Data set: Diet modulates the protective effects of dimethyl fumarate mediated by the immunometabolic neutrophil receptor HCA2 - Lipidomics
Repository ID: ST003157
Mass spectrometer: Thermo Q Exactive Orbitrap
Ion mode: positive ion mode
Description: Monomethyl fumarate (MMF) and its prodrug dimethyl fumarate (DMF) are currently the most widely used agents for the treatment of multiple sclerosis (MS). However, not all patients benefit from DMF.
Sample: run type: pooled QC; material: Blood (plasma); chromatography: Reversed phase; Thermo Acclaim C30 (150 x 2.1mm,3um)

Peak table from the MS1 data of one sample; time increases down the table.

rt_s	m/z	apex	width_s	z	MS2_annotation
154	526.326	8.5e6	10	1
157	1063.665	7.0e7	11	1
160	520.337	8.8e8	14	1
160	1039.667	1.3e8	12	1
160	1061.649	6.2e7	12	1
160	502.327	1.9e7	15	1
160	1580.979	7.2e6	12	1
163	542.319	4.3e7	18	1
163	483.246	1.2e7	18	1
166	455.270	2.8e7	10	1
174	546.353	6.9e7	15	1	LPC 20:3, C28H52NO7P [M+H]+
174	570.353	3.6e7	12	1	LPC 22:5, C30H52NO7P [M+H]+
174	568.335	1.1e7	15	1	C28H52NO7P [M+Na]+
177	592.335	6.9e6	12	1
185	518.320	4.8e7	25	1	C24H50NNaO7P+
185	459.246	1.5e7	17	1
188	496.338	1.2e9	12	1
188	991.669	2.6e8	12	1	C48H101N2O14P2+
188	1013.650	1.1e8	12	1
188	478.327	3.8e7	12	1
188	1508.981	1.8e7	12	1
188	1014.152	6.3e6	9	-
191	1024.728	9.2e6	15	1
194	529.397	8.1e7	15	1
194	1017.684	5.8e7	18	1
194	1039.666	4.0e7	18	1
194	572.368	6.1e6	15	1	LPC 22:4, C30H54NO7P [M+H]+
197	522.354	6.1e8	12	1
197	1043.700	5.6e7	12	1	C52H105N2O14P2+
197	544.335	4.5e7	15	1
197	1065.682	4.4e7	12	1
197	504.343	1.4e7	12	1
197	1050.744	1.3e7	12	1
197	485.262	1.2e7	15	1
197	1072.725	9.1e6	12	1
197	551.379	5.8e6	15	1
206	659.767	6.7e6	18	3
206	674.442	6.2e6	18	3
209	548.369	1.7e7	14	1
209	914.594	8.5e6	20	2
209	630.416	7.8e6	17	3
209	645.091	7.0e6	17	3
209	936.607	5.9e6	17	2
212	892.581	1.1e7	17	2
215	848.555	1.3e7	16	2
215	870.568	1.2e7	19	2
217	510.354	1.9e7	13	1
217	826.542	1.2e7	19	2
217	482.359	9.6e6	13	1	C24H53NO6P+
217	804.530	9.2e6	15	2
220	616.176	8.5e6	18	1
220	782.517	6.1e6	14	2
239	1047.733	1.8e8	11	1	C52H109N2O14P2+
239	1069.714	1.5e8	11	1	C52H108N2NaO14P2+
239	1070.216	1.4e7	8	1
239	1137.701	1.3e7	11	1
239	1593.076	1.3e7	8	1
239	1332.399	7.8e6	7	-
241	524.370	1.1e9	11	1
241	546.351	1.1e8	15	1
241	506.359	3.0e7	11	1	C26H53NO6P+
241	487.278	2.5e7	14	1
244	550.385	2.3e7	10	1
263	538.389	7.7e6	11	1
289	552.404	7.4e6	9	1
351	338.341	1.0e7	8	1	FA 22:1 amide, C22H43NO [M+H]+
351	675.677	1.0e7	8	1
417	675.544	1.3e7	13	1	C37H75N2O6P [M+H]+
424	678.506	2.1e7	14	1	C36H72NO8P [M+H]+
426	854.568	1.3e7	13	1	C50H81NO8P+
429	701.558	2.9e7	11	1	C39H78N2O6P+
429	804.552	1.6e7	16	1	C46H78NO8P [M+H]+
429	723.540	9.4e6	11	1	C39H77N2NaO6P+
431	704.522	1.5e7	14	1	C38H75NO8P+
437	754.537	2.3e7	13	1
446	830.568	5.7e7	13	1
446	852.550	9.1e6	12	1
447	780.552	5.2e7	16	1	PC 36:5, C44H78NO8P [M+H]+
447	802.534	8.4e6	16	1	C44H78NO8P [M+Na]+
449	730.537	7.1e7	13	1
449	752.519	1.2e7	16	1	C40H76NO8P [M+Na]+
456	804.552	9.6e6	13	1	PC 38:7, C46H78NO8P [M+H]+
460	689.558	1.6e7	11	1
462	756.553	1.2e8	21	1
462	778.534	2.1e7	19	1	C42H78NO8P [M+Na]+
464	806.568	2.2e8	15	1
464	828.549	3.9e7	15	1	C46H80NO8P [M+Na]+
464	896.537	8.2e6	15	1
472	802.534	7.6e6	15	-	C44H78NO8P [M+Na]+
472	881.513	7.0e6	10	1
474	599.502	2.0e7	10	1
474	876.558	9.8e6	10	1
478	782.568	4.0e8	15	1
478	804.549	6.5e7	15	1	C44H80NO8P [M+Na]+
480	872.537	1.1e7	15	1
480	625.518	9.3e6	12	1	C41H70O5 [M+H-H2O]+
483	856.583	1.4e7	15	1	PC 42:9, C50H82NO8P [M+H]+
483	768.553	9.7e6	15	1
486	575.502	5.9e6	12	1	C37H68O5 [M+H-H2O]+
494	794.568	5.8e6	16	1	C45H80NO8P [M+H]+
